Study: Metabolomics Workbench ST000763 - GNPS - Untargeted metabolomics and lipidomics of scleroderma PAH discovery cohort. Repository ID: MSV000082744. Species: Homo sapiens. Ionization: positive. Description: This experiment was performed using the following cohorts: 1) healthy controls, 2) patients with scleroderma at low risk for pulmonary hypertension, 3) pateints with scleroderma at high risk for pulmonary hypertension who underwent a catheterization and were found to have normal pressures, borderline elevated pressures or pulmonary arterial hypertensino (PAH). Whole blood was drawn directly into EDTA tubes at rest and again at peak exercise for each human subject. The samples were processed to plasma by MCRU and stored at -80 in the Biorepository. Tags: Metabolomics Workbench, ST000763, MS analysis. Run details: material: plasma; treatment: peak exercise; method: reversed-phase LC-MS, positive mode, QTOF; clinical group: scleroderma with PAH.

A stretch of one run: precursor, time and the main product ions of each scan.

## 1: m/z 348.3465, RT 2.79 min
84.082 (21), 89.061 (22), 98.984 (186), 100.112 (74), 113.060 (82), 133.066 (35), 151.060 (21), 153.095 (36), 174.995 (70), 176.990 (111), 252.983 (37), 252.999 (118), 254.993 (61), 288.134 (19), 289.142 (29), 305.210 (24), 306.177 (48), 313.286 (31), 331.003 (448), 331.175 (109), 331.217 (65), 331.273 (85), 348.349 (999)

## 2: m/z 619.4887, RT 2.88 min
88.076 (28), 88.114 (132), 89.116 (24), 119.085 (20), 263.127 (7), 307.116 (5), 339.250 (82), 398.202 (12), 531.270 (15), 532.276 (114), 559.369 (8), 619.489 (999)

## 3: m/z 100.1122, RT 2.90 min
55.058 (999), 83.087 (778), 100.114 (664)

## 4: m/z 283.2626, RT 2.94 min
69.072 (102), 83.090 (74), 84.079 (103), 93.071 (94), 95.084 (95), 96.950 (161), 102.967 (368), 114.961 (999), 121.101 (124), 135.119 (104), 149.130 (100), 153.127 (110), 162.983 (89), 162.995 (139), 163.025 (183), 171.023 (378), 177.171 (93), 180.981 (78), 196.101 (147), 196.143 (98), 198.149 (104), 199.075 (82), 223.043 (70), 223.096 (87), 223.123 (174), 224.131 (122), 225.127 (70), 227.085 (535), 238.153 (327), 238.165 (90), 241.128 (127), 241.164 (217), 247.238 (452), 265.219 (95), 265.250 (322), 283.260 (781)

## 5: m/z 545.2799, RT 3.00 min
183.041 (146), 229.003 (328), 379.108 (117), 435.170 (999), 545.278 (430)

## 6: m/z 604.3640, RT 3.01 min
74.098 (557), 100.111 (153), 119.091 (50), 228.997 (46), 397.207 (46), 435.171 (128), 436.183 (64), 464.335 (50), 505.245 (86), 531.263 (330), 531.284 (68), 544.367 (223), 545.267 (72), 587.323 (999)

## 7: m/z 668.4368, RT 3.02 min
59.063 (87), 100.112 (13), 548.299 (27), 608.311 (21), 608.425 (14), 651.307 (24), 668.439 (999)

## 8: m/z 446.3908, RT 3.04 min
59.064 (999), 60.067 (153), 83.088 (63), 88.074 (157), 88.080 (46), 88.114 (883), 100.113 (537), 100.121 (89), 133.067 (204), 165.090 (152), 237.166 (182), 281.233 (149), 281.248 (149), 289.167 (151), 299.263 (358), 309.214 (693), 327.230 (53), 383.239 (173), 393.337 (59), 405.232 (813), 405.315 (476), 411.323 (240), 411.343 (419), 418.386 (242), 428.345 (183), 429.244 (428), 429.272 (61), 429.289 (204)

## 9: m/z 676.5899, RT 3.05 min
100.113 (158), 557.162 (20), 559.477 (37), 559.497 (14), 577.477 (48), 616.175 (204), 616.433 (38), 616.457 (10), 676.587 (999)

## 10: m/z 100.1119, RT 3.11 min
55.058 (999), 83.088 (730), 100.114 (669)

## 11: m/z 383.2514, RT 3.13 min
323.226 (999), 383.253 (349)

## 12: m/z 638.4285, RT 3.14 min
59.063 (155), 184.078 (10), 363.170 (15), 419.234 (9), 475.291 (9), 553.250 (19), 581.236 (12), 582.241 (54), 585.496 (6), 593.365 (69), 603.505 (7), 620.399 (12), 621.308 (61), 638.425 (999)

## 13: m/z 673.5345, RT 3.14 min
329.243 (999), 367.282 (202), 389.264 (58), 613.503 (74), 673.534 (856)

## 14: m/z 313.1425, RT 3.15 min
91.055 (793), 149.023 (999), 205.086 (321), 239.069 (50), 313.147 (537)

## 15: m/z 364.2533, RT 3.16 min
254.255 (46), 255.259 (165), 323.226 (806), 327.289 (76), 328.294 (82), 329.297 (999), 347.307 (735), 364.258 (77)

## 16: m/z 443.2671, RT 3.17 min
309.211 (311), 323.227 (999), 383.249 (228)

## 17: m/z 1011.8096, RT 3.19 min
309.211 (37), 667.518 (777), 727.535 (111), 1011.808 (999)

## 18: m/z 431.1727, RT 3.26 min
55.059 (12), 83.048 (10), 129.011 (25), 147.016 (8), 147.116 (32), 149.039 (10), 159.020 (12), 161.036 (192), 163.053 (13), 163.147 (19), 173.131 (16), 175.147 (25), 179.047 (41), 181.158 (27), 193.157 (24), 198.184 (9), 199.195 (10), 209.153 (12), 209.173 (8), 211.171 (27), 223.050 (9), 225.010 (45), 225.065 (15), 227.165 (27), 228.196 (81), 243.021 (27), 244.191 (81), 244.252 (33), 271.208 (14), 279.114 (25), 319.047 (34), 335.177 (32), 343.013 (9), 357.108 (10), 375.109 (29), 431.175 (999)

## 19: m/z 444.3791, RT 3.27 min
59.063 (415), 324.229 (29), 399.251 (22), 444.380 (999)

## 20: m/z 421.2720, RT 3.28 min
57.073 (38), 95.091 (82), 112.999 (145), 127.086 (44), 169.026 (794), 257.000 (149), 275.012 (56), 300.995 (39), 339.204 (51), 361.038 (32), 386.324 (33), 386.340 (33), 404.173 (45), 404.235 (84), 404.343 (67), 421.270 (999)

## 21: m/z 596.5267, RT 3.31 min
525.469 (115), 533.459 (76), 543.477 (288), 561.488 (999), 579.497 (505), 596.518 (564)

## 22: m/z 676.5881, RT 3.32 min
83.089 (17), 100.113 (150), 557.155 (25), 559.463 (44), 577.341 (18), 577.481 (38), 616.173 (284), 616.304 (11), 616.418 (21), 616.440 (20), 676.584 (999)

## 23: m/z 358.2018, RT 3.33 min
205.088 (57), 229.038 (77), 256.964 (269), 265.055 (43), 313.143 (53), 341.094 (999), 358.198 (172)

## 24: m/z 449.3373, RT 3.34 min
59.063 (624), 389.257 (25), 414.334 (43), 449.337 (999)

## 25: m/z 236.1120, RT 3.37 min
57.076 (399), 98.973 (282), 113.059 (538), 115.042 (47), 117.051 (191), 135.102 (154), 152.087 (217), 153.066 (315), 158.019 (443), 159.064 (999), 177.068 (88), 180.106 (574), 194.093 (552), 194.130 (184), 219.110 (195), 236.112 (633)

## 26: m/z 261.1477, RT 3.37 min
55.060 (46), 98.977 (999), 99.980 (350), 129.057 (53), 140.003 (430), 141.005 (183), 141.043 (166), 159.034 (366), 159.994 (59), 160.000 (174), 160.040 (251), 200.015 (66), 200.063 (66), 201.027 (66), 201.069 (220), 219.090 (46)

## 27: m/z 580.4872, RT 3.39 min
88.078 (23), 88.109 (23), 100.113 (139), 104.109 (51), 119.090 (27), 279.234 (42), 373.162 (32), 506.345 (56), 520.355 (57), 524.355 (57), 524.381 (19), 526.464 (57), 544.479 (19), 545.439 (78), 562.487 (277), 563.462 (316), 580.491 (999)

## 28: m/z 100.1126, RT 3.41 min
53.042 (43), 55.058 (999), 83.087 (717), 100.114 (674)

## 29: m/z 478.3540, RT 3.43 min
88.076 (149), 88.113 (999)

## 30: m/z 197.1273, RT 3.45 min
56.051 (39), 57.075 (29), 67.059 (32), 69.961 (22), 69.968 (22), 95.081 (38), 112.051 (27), 113.035 (460), 113.952 (299), 113.962 (55), 114.956 (70), 137.108 (53), 138.087 (46), 141.087 (46), 152.928 (80), 154.981 (97), 155.085 (300), 155.101 (65), 155.122 (129), 155.977 (97), 169.892 (68), 197.130 (999)

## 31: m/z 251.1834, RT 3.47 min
81.072 (76), 119.085 (55), 121.026 (56), 149.024 (999), 150.023 (41), 164.081 (108), 167.093 (44), 177.057 (142), 177.066 (68), 205.086 (48), 205.122 (73), 251.183 (130)

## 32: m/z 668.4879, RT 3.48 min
88.118 (19), 100.112 (31), 100.124 (17), 119.088 (29), 177.095 (13), 219.175 (19), 435.314 (20), 462.174 (14), 569.307 (34), 569.350 (90), 569.387 (217), 651.356 (49), 651.382 (24), 668.486 (999)

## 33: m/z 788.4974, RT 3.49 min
59.064 (47), 184.073 (129), 185.080 (9), 383.252 (13), 728.361 (44), 770.535 (27), 788.500 (999)

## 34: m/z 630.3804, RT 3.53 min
100.113 (104), 119.085 (62), 133.063 (21), 397.202 (65), 411.184 (20), 531.275 (403), 630.378 (999)

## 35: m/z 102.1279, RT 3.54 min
58.068 (77), 60.047 (588), 60.084 (216), 74.099 (55), 102.130 (999)

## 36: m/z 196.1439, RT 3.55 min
69.962 (92), 112.051 (229), 113.950 (827), 113.986 (48), 131.963 (56), 137.068 (53), 137.111 (62), 151.097 (83), 154.062 (93), 154.097 (238), 154.977 (999), 179.113 (70), 196.145 (511)

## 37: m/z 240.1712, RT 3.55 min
85.040 (427), 127.085 (999), 128.041 (74), 156.083 (88), 180.978 (98), 181.090 (59), 195.120 (97), 198.092 (264), 198.126 (82), 223.119 (109), 240.169 (339)

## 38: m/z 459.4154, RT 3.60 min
59.063 (342), 69.050 (16), 88.076 (21), 88.115 (71), 100.115 (46), 325.238 (27), 338.972 (14), 376.239 (22), 399.068 (23), 415.132 (23), 441.378 (66), 459.409 (999)

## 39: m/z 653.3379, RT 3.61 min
181.026 (70), 369.180 (738), 447.168 (213), 524.200 (30), 541.159 (82), 549.237 (30), 580.266 (165), 597.223 (128), 597.281 (30), 621.302 (30), 636.325 (588), 653.337 (999)

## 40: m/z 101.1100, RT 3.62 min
55.057 (144), 56.061 (234), 59.064 (365), 83.089 (49), 84.090 (287), 101.112 (999)
